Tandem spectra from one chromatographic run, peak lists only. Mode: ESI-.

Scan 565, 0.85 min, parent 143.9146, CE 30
99.9246|100; 143.9144|9

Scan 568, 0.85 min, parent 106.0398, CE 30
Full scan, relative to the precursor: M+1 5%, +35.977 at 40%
83.0283|2; 89.3509|2; 90.0084|3; 106.0398|100

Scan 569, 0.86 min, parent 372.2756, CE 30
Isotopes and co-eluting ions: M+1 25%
75.2548|31; 141.1272|49; 160.1008|36; 215.6848|100; 283.4087|36

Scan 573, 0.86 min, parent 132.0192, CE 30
77.0134|100; 91.0291|34; 105.0446|24

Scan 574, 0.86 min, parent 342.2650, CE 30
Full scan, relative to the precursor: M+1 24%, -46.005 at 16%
82.9860|79; 84.8927|93; 226.2637|94; 304.2479|100

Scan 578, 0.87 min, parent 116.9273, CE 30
90.0086|3; 99.9246|22; 116.9271|100

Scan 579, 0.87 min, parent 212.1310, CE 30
92.0494|28; 134.0267|6; 136.0426|21; 141.0005|27; 146.0966|43;
148.1121|100; 156.0115|20

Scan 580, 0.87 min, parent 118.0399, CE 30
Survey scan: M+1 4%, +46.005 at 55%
91.0289|53; 100.9247|33; 118.0397|100

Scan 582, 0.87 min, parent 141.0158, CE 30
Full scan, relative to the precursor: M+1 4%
76.8943|100; 106.5118|98

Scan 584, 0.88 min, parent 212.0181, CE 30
92.0493|25; 134.0269|6; 136.0426|22; 141.0004|28; 146.0965|46;
148.1122|100; 156.0117|20; 212.0146|6

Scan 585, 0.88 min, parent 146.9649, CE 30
110.2708|100; 123.6636|93; 133.1207|100

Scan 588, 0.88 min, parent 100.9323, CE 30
99.9246|85; 100.9249|16; 100.9322|100; 100.9591|4; 100.9667|5

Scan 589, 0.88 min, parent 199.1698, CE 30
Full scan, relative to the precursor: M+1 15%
92.9265|1; 114.0209|1; 116.9273|1; 194.1664|1; 199.1698|100

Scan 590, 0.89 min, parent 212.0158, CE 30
92.0494|28; 136.0427|23; 141.0006|30; 146.0965|43; 148.1122|100;
156.0115|22

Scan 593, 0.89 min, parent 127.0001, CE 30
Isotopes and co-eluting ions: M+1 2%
78.6248|100; 84.7548|88; 97.4425|84

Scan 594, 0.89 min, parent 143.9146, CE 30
99.9246|100; 143.9146|11

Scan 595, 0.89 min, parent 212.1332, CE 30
92.0494|29; 136.0426|21; 141.0005|32; 146.0965|48; 148.1122|100;
156.0116|19

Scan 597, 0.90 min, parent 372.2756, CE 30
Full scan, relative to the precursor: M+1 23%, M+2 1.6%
125.0135|49; 141.1275|87; 167.0185|50; 220.2144|100; 294.2453|67

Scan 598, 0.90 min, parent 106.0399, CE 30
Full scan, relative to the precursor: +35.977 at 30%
70.0066|2; 90.0086|3; 90.3039|3; 102.1506|3; 104.4943|2;
106.0399|100

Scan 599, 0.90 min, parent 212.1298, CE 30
92.0493|30; 136.0425|23; 141.0005|30; 146.0965|45; 148.1122|100;
156.0114|20

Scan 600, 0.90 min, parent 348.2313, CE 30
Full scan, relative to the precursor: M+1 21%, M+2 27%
91.4833|63; 159.2022|82; 161.5283|66; 220.7153|100; 241.9531|68

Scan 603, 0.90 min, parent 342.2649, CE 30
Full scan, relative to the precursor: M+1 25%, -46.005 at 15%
79.3816|42; 86.3688|33; 92.3258|39; 122.3453|37; 126.0753|34;
157.3101|36; 218.4529|100

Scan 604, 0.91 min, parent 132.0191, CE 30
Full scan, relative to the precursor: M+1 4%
77.0131|100; 91.0290|42; 120.9063|22

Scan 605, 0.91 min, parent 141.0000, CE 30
72.7114|54; 114.0086|100; 131.6295|53

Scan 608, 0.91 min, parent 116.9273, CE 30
90.0082|3; 99.9246|22; 116.9272|100

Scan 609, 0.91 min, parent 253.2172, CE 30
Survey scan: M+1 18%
118.8888|1; 188.1455|1; 208.8376|1; 253.2174|100

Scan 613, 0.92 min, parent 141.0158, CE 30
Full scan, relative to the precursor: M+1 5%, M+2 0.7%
71.2401|21; 84.5019|19; 92.5916|20; 102.7592|19; 105.7408|20;
107.5639|21; 114.0092|21; 141.0192|100

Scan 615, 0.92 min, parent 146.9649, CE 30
80.6721|80; 86.6601|100; 95.4994|69; 96.2910|76; 105.0841|68;
136.0762|73

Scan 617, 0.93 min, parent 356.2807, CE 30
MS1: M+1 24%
111.4920|36; 118.7469|42; 194.0196|38; 218.0696|100; 238.2748|46;
338.4877|42

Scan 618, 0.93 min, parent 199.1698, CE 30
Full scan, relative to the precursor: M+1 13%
92.9265|1; 199.1697|100

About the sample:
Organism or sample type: Homo sapiens
Mass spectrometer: Thermo Q Exactive HF hybrid Orbitrap
Study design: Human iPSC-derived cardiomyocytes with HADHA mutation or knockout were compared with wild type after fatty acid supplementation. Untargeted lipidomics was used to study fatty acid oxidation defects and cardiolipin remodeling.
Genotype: HADHA knockout
Method: reversed phase C18, negative mode
Treatment: fatty acid supplementation
Mass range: lowmz
Time: 6 days
Material: iPSC-derived cardiomyocytes
Dataset: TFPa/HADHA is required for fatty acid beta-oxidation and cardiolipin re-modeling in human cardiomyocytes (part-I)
